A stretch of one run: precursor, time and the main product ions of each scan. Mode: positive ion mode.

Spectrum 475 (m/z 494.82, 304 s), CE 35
404.85:0.02 453.79:1.00 470.91:0.03 471.61:0.09

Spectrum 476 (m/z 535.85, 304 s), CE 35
160.98:0.06 211.73:0.06 218.08:0.07 240.03:0.06 247.66:0.06 262.36:0.17 277.21:0.08 283.93:0.17 284.74:0.08 306.24:0.18 329.39:0.07 350.30:0.08 372.38:0.06 373.28:0.09 382.32:0.05 425.29:0.06 438.42:0.07 463.27:0.06 481.32:0.13 482.68:0.11 490.57:0.06 491.35:0.15 492.53:0.06 495.78:0.13 498.47:0.06 501.58:0.06 505.10:0.09 507.65:0.10 513.53:1.00 514.40:0.27 517.40:0.18 518.18:0.21 520.75:0.06 521.83:0.14 525.49:0.08 526.25:0.14

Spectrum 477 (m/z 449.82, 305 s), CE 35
219.14:0.35 244.93:0.40 256.45:0.21 284.75:0.53 302.48:0.38 321.23:0.49 331.11:0.62 352.50:0.37 359.85:0.49 360.73:0.57 371.28:0.25 388.83:0.73 389.76:0.43 391.23:0.25 393.53:0.54 401.94:0.24 403.32:0.54 403.94:0.33 404.99:0.50 405.84:0.28 406.92:0.26 408.81:0.25 411.65:0.24 416.74:1.00 419.21:0.87 420.53:0.28 422.00:0.21 422.74:0.42 427.05:0.88 429.19:0.89 431.08:0.48 432.25:0.54 435.82:0.42 436.61:0.36 444.12:0.84 445.71:0.39

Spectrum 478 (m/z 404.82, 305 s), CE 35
249.42:0.02 263.24:0.04 285.28:0.03 308.62:0.04 315.04:0.05 316.79:0.03 327.23:0.03 332.59:0.04 339.43:0.02 345.13:0.09 347.29:0.02 351.13:0.06 359.14:0.05 360.67:0.04 361.30:0.02 362.37:0.03 363.85:1.00 368.02:0.03 373.42:0.06 374.64:0.04 375.37:0.21 377.19:0.03 381.67:0.03 382.38:0.04 383.71:0.21 386.09:0.04 386.99:0.09 389.95:0.02 395.61:0.03 396.22:0.02

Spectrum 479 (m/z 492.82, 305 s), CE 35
169.13:0.05 183.67:0.04 221.46:0.11 254.46:0.05 269.11:0.06 282.43:0.09 373.21:0.07 380.03:0.05 381.09:0.07 386.42:0.10 395.20:0.10 403.25:0.17 418.96:0.04 432.06:0.06 433.29:0.07 434.61:0.10 435.65:0.04 438.64:0.08 439.31:0.07 447.23:0.10 448.91:0.04 451.79:1.00 453.86:0.12 455.99:0.11 456.81:0.07 460.07:0.26 463.00:0.06 464.68:0.10 469.31:0.08 471.83:0.13 474.42:0.06 475.31:0.07 478.72:0.12 480.74:0.13 489.71:0.08 492.89:0.11

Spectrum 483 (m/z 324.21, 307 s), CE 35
211.99:0.03 268.10:1.00

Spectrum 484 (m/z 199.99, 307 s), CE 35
158.89:1.00 181.94:0.05

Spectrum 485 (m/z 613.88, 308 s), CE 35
213.17:0.07 228.40:0.10 263.25:0.14 276.14:0.30 281.33:0.35 305.32:0.10 308.45:0.22 357.25:0.10 371.18:0.11 397.02:0.39 462.98:0.17 492.59:0.07 520.21:0.30 523.67:1.00 524.54:0.08 533.65:0.09 538.58:0.14 541.48:0.80 559.57:0.23 567.27:0.05 572.42:0.18 587.69:0.48 596.26:0.90

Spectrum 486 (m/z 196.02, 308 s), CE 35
80.92:0.04 137.95:0.05 139.03:0.08 140.09:0.03 149.95:0.12 151.94:0.03 154.88:1.00 161.02:0.02 168.05:0.09 172.92:0.04 175.47:0.05 178.00:0.15

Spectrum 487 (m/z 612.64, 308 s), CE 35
205.08:0.09 288.27:0.12 305.27:0.52 336.31:0.09 355.16:0.07 357.46:0.19 426.42:0.06 442.35:0.19 455.25:0.22 507.76:0.07 539.68:0.05 541.55:0.05 551.37:0.08 552.67:0.08 569.59:0.19 585.58:0.14 593.60:0.14 594.74:1.00 595.41:0.25

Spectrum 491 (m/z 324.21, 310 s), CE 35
212.02:0.03 268.14:1.00

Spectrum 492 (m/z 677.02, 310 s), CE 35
263.93:0.35 370.33:1.00 411.33:0.85 591.50:0.56 593.09:0.66 631.31:0.58 635.58:0.32

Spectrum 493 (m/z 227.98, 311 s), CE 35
181.85:0.03 186.92:1.00 200.06:0.04 210.05:0.07

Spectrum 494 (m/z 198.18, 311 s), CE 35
66.83:0.11 68.91:0.56 69.88:0.05 70.86:0.10 71.88:0.27 78.94:0.17 80.93:0.49 82.95:0.88 83.93:0.05 84.82:0.06 85.97:0.22 92.92:0.39 94.89:0.47 96.82:1.00 99.93:0.31 106.96:0.43 108.92:0.19 110.24:0.10 110.97:0.28 113.98:0.32 120.98:0.51 123.98:0.05 125.01:0.11 127.96:0.32 134.85:0.19 138.00:0.06 138.99:0.09 140.00:0.04 142.03:0.11 152.00:0.06 156.00:0.18 156.89:0.55 163.06:0.14 170.01:0.10 180.01:0.34 181.17:0.06

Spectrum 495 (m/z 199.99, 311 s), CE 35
158.83:1.00 172.05:0.02 176.84:0.03 181.97:0.07

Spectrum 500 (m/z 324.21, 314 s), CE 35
212.09:0.03 268.12:1.00

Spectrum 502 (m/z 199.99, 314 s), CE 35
122.01:0.02 157.47:0.02 158.89:1.00 181.96:0.08

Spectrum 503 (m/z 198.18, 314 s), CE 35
66.88:0.15 68.88:0.40 70.85:0.14 71.83:0.18 78.82:0.19 80.85:0.42 82.92:1.00 84.94:0.06 85.95:0.11 90.86:0.04 92.90:0.33 94.99:0.37 96.88:0.71 99.14:0.05 99.91:0.30 106.84:0.54 108.89:0.08 109.92:0.08 110.93:0.28 113.92:0.32 120.94:0.50 122.93:0.05 124.08:0.08 124.92:0.21 127.94:0.28 135.07:0.16 137.97:0.08 138.98:0.09 142.04:0.10 151.90:0.09 156.02:0.21 156.95:0.28 163.11:0.16 170.01:0.03 180.07:0.33 181.14:0.07

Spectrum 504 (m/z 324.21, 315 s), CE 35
212.15:0.02 268.13:0.33 269.12:1.00 307.05:0.04

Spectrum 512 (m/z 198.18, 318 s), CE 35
66.80:0.17 68.88:0.47 70.91:0.22 71.82:0.10 72.94:0.04 78.91:0.15 80.92:0.48 82.89:0.96 85.03:0.11 85.98:0.26 92.86:0.46 94.96:0.63 96.88:1.00 99.97:0.38 106.95:0.57 108.95:0.17 110.07:0.14 110.98:0.36 114.01:0.44 121.02:0.58 123.00:0.05 123.99:0.11 125.03:0.23 127.97:0.25 135.11:0.11 136.99:0.04 137.99:0.06 139.10:0.11 141.98:0.13 154.04:0.10 156.11:0.11 156.89:0.26 163.10:0.16 170.04:0.06 180.01:0.38 181.15:0.04

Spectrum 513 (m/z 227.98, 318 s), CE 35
182.02:0.03 186.90:1.00 210.02:0.08

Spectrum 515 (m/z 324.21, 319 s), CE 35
212.01:0.02 213.08:0.03 268.19:0.44 269.14:1.00 306.95:0.04

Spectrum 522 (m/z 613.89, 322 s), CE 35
271.18:0.10 305.53:0.24 306.54:0.07 315.54:0.25 331.49:0.10 355.18:0.14 360.16:0.06 377.14:0.19 451.06:0.10 455.11:0.08 473.14:0.05 523.78:0.27 526.76:0.15 541.55:0.04 542.58:0.09 555.73:0.15 567.94:0.07 570.81:0.13 572.16:0.11 585.56:0.14 595.63:1.00 599.67:0.10

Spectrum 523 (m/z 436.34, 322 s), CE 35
166.84:0.02 279.19:0.05 364.10:0.03 372.92:0.03 389.93:0.06 391.11:1.00 399.98:0.02

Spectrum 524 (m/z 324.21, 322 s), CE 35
212.22:0.03 213.02:0.03 268.21:0.44 269.13:1.00 306.98:0.05 308.25:0.03

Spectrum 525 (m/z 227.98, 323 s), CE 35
182.12:0.02 186.82:1.00 199.91:0.05 209.97:0.06

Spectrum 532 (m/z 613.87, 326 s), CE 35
309.06:0.15 317.27:0.39 349.17:0.92 355.22:0.16 415.20:0.37 455.15:0.58 464.13:0.18 549.05:0.39 551.32:0.47 553.42:0.13 567.99:1.00 569.59:0.19 581.31:0.48 586.49:0.26 595.42:0.17 596.50:0.82

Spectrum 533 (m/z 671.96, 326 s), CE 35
313.99:0.14 338.97:0.27 374.44:0.47 413.31:0.31 415.45:0.55 473.28:0.43 496.31:0.34 531.57:0.27 567.30:0.79 597.92:0.52 612.76:0.39 628.84:0.49 635.64:1.00 653.46:0.44 654.51:0.64

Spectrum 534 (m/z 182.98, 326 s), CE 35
141.82:1.00

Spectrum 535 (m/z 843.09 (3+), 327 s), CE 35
474.56:0.26 807.77:0.05 824.40:0.12 862.37:0.17 879.46:0.09 990.89:1.00 1109.77:0.30 1646.10:0.22

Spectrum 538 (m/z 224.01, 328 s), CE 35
151.89:0.04 153.07:0.05 161.08:0.02 163.79:0.03 178.00:0.13 180.02:0.05 182.20:0.06 182.90:1.00 187.83:0.02 196.11:0.04 199.62:0.02 200.83:0.09 203.96:0.05 205.91:0.47 207.01:0.15 208.11:0.16 210.13:0.05

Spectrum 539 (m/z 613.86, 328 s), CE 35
260.17:0.86 264.81:0.37 281.20:0.29 281.99:0.26 306.14:0.51 331.10:0.93 388.08:0.87 390.60:0.22 397.12:0.37 456.24:0.38 459.33:0.18 473.34:0.30 484.31:0.39 505.96:0.61 509.90:0.51 551.64:0.69 568.60:0.31 569.29:0.65 572.64:0.59 589.04:0.39 595.71:0.26 597.74:0.15 600.24:1.00

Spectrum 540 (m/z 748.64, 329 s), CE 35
668.58:0.18 688.59:0.34 715.62:1.00 727.89:0.21

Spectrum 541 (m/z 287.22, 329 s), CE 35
107.08:0.03 111.09:0.03 124.95:0.06 134.11:0.04 136.78:0.05 142.86:0.03 149.09:0.09 158.96:0.03 163.05:0.05 165.05:0.07 175.07:0.03 177.16:0.06 178.89:0.03 184.89:0.04 188.85:0.08 197.11:0.05 199.02:0.10 216.90:0.08 222.97:0.06 225.01:0.03 227.33:0.09 228.03:0.03 229.13:0.06 231.07:0.03 238.95:0.06 241.03:0.05 242.67:0.03 245.90:0.19 246.96:0.05 251.15:0.18 259.15:0.12 260.46:0.04 263.87:0.05 269.11:1.00 270.22:0.06 271.28:0.05

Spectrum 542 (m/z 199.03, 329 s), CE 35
66.77:0.15 68.80:0.47 69.92:0.15 70.91:0.19 71.91:0.33 78.88:0.19 80.85:0.47 82.92:0.74 83.83:0.25 85.91:0.26 90.86:0.10 92.87:0.32 94.88:0.50 96.23:0.27 96.85:0.84 97.97:0.15 99.94:0.39 106.97:0.54 107.95:0.13 108.97:0.13 110.90:1.00 113.98:0.26 120.99:0.44 122.02:0.12 125.15:0.16 128.02:0.23 128.85:0.13 134.95:0.11 152.83:0.15 155.99:0.18 157.04:0.16 157.90:0.58 163.12:0.21 171.02:0.18 180.07:0.18 181.08:0.66

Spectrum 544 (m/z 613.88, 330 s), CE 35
177.13:0.17 190.81:0.10 283.19:0.49 305.35:0.40 309.39:0.17 310.28:0.26 313.14:0.27 354.96:0.23 357.87:0.08 397.29:0.07 455.36:1.00 464.47:0.20 484.04:0.26 540.95:0.21 547.99:0.18 551.05:0.14 567.53:0.47 586.72:0.12 593.59:0.19 596.97:0.13 605.68:0.60

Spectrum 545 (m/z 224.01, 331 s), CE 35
124.92:0.02 131.87:0.02 168.07:0.02 176.01:0.03 177.99:0.04 182.88:1.00 188.03:0.04 194.04:0.04 195.96:0.04 200.76:0.08 203.92:0.05 206.00:0.51 207.27:0.15 208.08:0.20 214.93:0.03

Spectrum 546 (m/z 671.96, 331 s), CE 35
266.18:0.24 419.11:0.13 445.10:0.29 462.88:1.00 478.77:0.13 489.52:0.26 513.20:0.15 566.60:0.23 567.22:0.45 589.67:0.07 593.62:0.43 625.48:0.44 628.59:0.33 652.80:0.32 653.91:0.97 654.78:0.52 663.15:0.14 672.35:0.17

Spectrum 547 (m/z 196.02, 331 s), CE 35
80.97:0.04 85.91:0.03 107.01:0.02 109.21:0.02 122.00:0.03 124.94:0.04 134.06:0.02 137.86:0.06 138.96:0.33 147.82:0.02 150.01:0.08 150.93:0.02 151.97:0.05 154.85:1.00 160.00:0.02 168.06:0.10 172.89:0.05 178.07:0.26

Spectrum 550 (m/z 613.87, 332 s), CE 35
204.88:0.20 305.37:0.14 306.35:0.37 309.45:0.37 349.53:0.40 357.41:0.15 373.17:0.65 411.20:0.83 451.18:0.48 455.05:0.15 455.81:0.13 457.24:0.39 533.79:0.18 539.52:0.59 541.17:0.25 560.54:0.24 567.63:0.26 573.55:0.51 586.89:0.24 591.71:0.59 595.34:1.00 596.11:0.27 602.94:0.39 605.52:0.11

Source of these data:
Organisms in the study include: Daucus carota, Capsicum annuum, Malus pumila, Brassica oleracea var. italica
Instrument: LTQ-FT (Thermo Fisher Scientific)
Sample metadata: organism: Capsicum annuum; tissue: fruit; isolate: KDRI2022_SE62_KP008
Data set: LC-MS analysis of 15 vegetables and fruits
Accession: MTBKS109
